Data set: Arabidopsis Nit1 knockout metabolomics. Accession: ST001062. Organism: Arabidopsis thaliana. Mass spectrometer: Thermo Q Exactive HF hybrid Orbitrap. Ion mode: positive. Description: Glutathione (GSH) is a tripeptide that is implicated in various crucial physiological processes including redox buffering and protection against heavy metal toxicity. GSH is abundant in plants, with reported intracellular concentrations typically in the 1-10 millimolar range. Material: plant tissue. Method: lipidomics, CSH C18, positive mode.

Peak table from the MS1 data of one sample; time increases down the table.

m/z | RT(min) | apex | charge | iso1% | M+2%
228.1052 | 5.94 | 6.1e5 | - | - | -
313.2741 | 5.95 | 3.1e6 | 1 | 21 | -
339.2900 | 5.95 | 2.5e6 | 1 | 22 | -
577.5199 | 5.95 | 2.3e6 | 1 | 41 | 12
782.5751 | 5.95 | 1.2e6 | - | - | -
611.5566 | 5.95 | 9.5e5 | - | - | -
595.5305 | 5.95 | 9.0e5 | - | - | -
187.0619 | 5.96 | 9.4e5 | - | - | -
664.6040 | 5.97 | 7.7e5 | 1 | 55 | -
770.5710 | 5.97 | 2.4e6 | 1 | 44 | 11
802.6410 | 5.97 | 1.5e6 | 1 | 52 | -
629.5668 | 5.97 | 9.6e5 | 1 | 48 | 19
795.5394 | 5.97 | 8.9e5 | 1 | 46 | 9
436.3426 | 5.97 | 8.3e5 | 1 | 33 | -
865.5277 | 5.97 | 6.5e5 | 1 | 86 | 28
891.5280 | 5.97 | 6.1e5 | - | - | -
612.5590 | 5.97 | 5.7e5 | - | - | -
669.5592 | 5.97 | 5.4e5 | 1 | 59 | -
909.5385 | 5.98 | 1.3e6 | 1 | 70 | 37
325.2210 | 5.98 | 5.7e5 | - | - | -
596.5262 | 5.99 | 1.2e6 | 1 | 40 | -
601.4811 | 5.99 | 6.0e5 | 1 | 61 | -
762.6019 | 5.99 | 1.9e6 | 1 | 51 | 17
209.0811 | 6.00 | 8.4e5 | - | - | -
151.0756 | 6.00 | 6.2e5 | - | - | -
191.0706 | 6.00 | 5.7e5 | - | - | -
938.6792 | 6.01 | 5.4e6 | 1 | 54 | 16
812.6942 | 6.01 | 1.8e6 | 1 | 59 | 20
766.6534 | 6.01 | 1.1e6 | 1 | 53 | 20
475.4306 | 6.01 | 9.4e5 | 1 | 34 | -
660.5584 | 6.01 | 7.9e5 | 1 | 46 | -
413.2667 | 6.02 | 8.7e5 | 1 | 31 | -
925.5380 | 6.02 | 8.4e5 | 1 | 77 | 44
187.0578 | 6.02 | 6.2e5 | - | - | -
768.5788 | 6.03 | 3.3e6 | 1 | 55 | 16
796.6101 | 6.03 | 5.3e5 | 1 | 52 | -
301.1414 | 6.03 | 3.6e6 | 1 | 20 | 2
787.6020 | 6.04 | 6.1e5 | - | - | -
903.5646 | 6.05 | 2.6e6 | 1 | 63 | 22
428.3893 | 6.05 | 7.7e5 | 1 | 33 | -
812.5792 | 6.05 | 5.5e5 | 1 | 66 | -
200.0740 | 6.05 | 7.0e5 | - | - | -
765.6186 | 6.05 | 6.1e5 | 1 | 58 | -
782.6462 | 6.06 | 2.1e6 | 1 | 62 | -
478.3900 | 6.06 | 9.3e5 | - | - | -
156.1134 | 6.07 | 9.8e5 | 1 | 8 | -
654.6044 | 6.08 | 4.1e6 | 1 | 36 | 9
767.6345 | 6.08 | 2.7e6 | 1 | 58 | 18
810.5995 | 6.08 | 1.3e6 | 1 | 55 | -
811.6732 | 6.08 | 7.7e5 | - | - | -
188.0551 | 6.08 | 5.5e5 | - | - | -
969.6499 | 6.08 | 1.4e6 | 1 | 49 | -
800.6253 | 6.11 | 4.8e6 | 1 | 46 | 14
236.1679 | 6.11 | 1.8e6 | 1 | 13 | -
366.2644 | 6.11 | 1.5e6 | - | - | -
814.6335 | 6.11 | 1.2e6 | 1 | 49 | -
852.6494 | 6.11 | 9.2e5 | 1 | 64 | 11
258.0980 | 6.11 | 6.0e5 | - | - | -
341.3058 | 6.11 | 5.7e5 | 1 | 16 | -
907.5341 | 6.13 | 2.0e6 | 1 | 55 | 32
856.6075 | 6.13 | 9.8e5 | 1 | 35 | -
536.5771 | 6.13 | 5.5e5 | 1 | 34 | -
1090.7173 | 6.16 | 5.6e5 | 1 | 49 | -
861.8010 | 6.16 | 5.4e5 | - | - | -
615.2460 | 6.19 | 5.4e5 | - | - | -
223.3889 | 6.19 | 5.2e6 | 2 | 37 | -
223.6393 | 6.19 | 3.7e6 | 2 | 18 | -
720.5544 | 6.19 | 2.8e6 | 1 | 39 | -
994.6654 | 6.19 | 2.8e6 | 1 | 87 | 51
895.6264 | 6.19 | 1.8e6 | - | - | -
953.6026 | 6.19 | 1.1e6 | 1 | 62 | -
894.0570 | 6.19 | 9.7e5 | - | - | -
223.1303 | 6.19 | 8.2e5 | - | - | -
893.0575 | 6.19 | 6.9e5 | - | - | -
622.5410 | 6.19 | 6.7e5 | - | - | -
937.5315 | 6.19 | 5.9e5 | - | - | -
878.5219 | 6.19 | 5.7e5 | - | - | -
616.2497 | 6.19 | 5.6e5 | - | - | -
223.1368 | 6.19 | 5.2e5 | - | - | -
1008.6820 | 6.20 | 1.1e6 | 1 | 93 | -
834.5316 | 6.20 | 9.2e5 | 1 | 77 | -
568.4278 | 6.20 | 9.1e5 | - | - | -
886.2477 | 6.20 | 7.5e5 | - | - | -
751.5512 | 6.20 | 7.5e5 | - | - | -
1088.7063 | 6.20 | 7.3e5 | - | - | -
861.7732 | 6.20 | 6.3e5 | - | - | -
838.6579 | 6.21 | 1.3e6 | 1 | 54 | -
887.2393 | 6.21 | 5.3e5 | - | - | -
684.2037 | 6.22 | 5.0e5 | - | - | -
749.6646 | 6.23 | 3.8e6 | 1 | 29 | -
304.2092 | 6.23 | 6.3e5 | - | - | -
214.1001 | 6.24 | 1.1e6 | - | - | -
552.4331 | 6.24 | 9.2e5 | - | - | -
870.6220 | 6.24 | 1.4e6 | 1 | 57 | -
814.6330 | 6.25 | 5.4e6 | 1 | 52 | 18
844.6074 | 6.25 | 5.1e6 | 1 | 48 | 13
915.5255 | 6.25 | 3.5e6 | 1 | 71 | 37
990.7095 | 6.25 | 9.0e5 | 1 | 65 | -
746.5712 | 6.26 | 1.1e6 | 1 | 39 | -
896.6738 | 6.26 | 7.2e5 | 1 | 45 | -
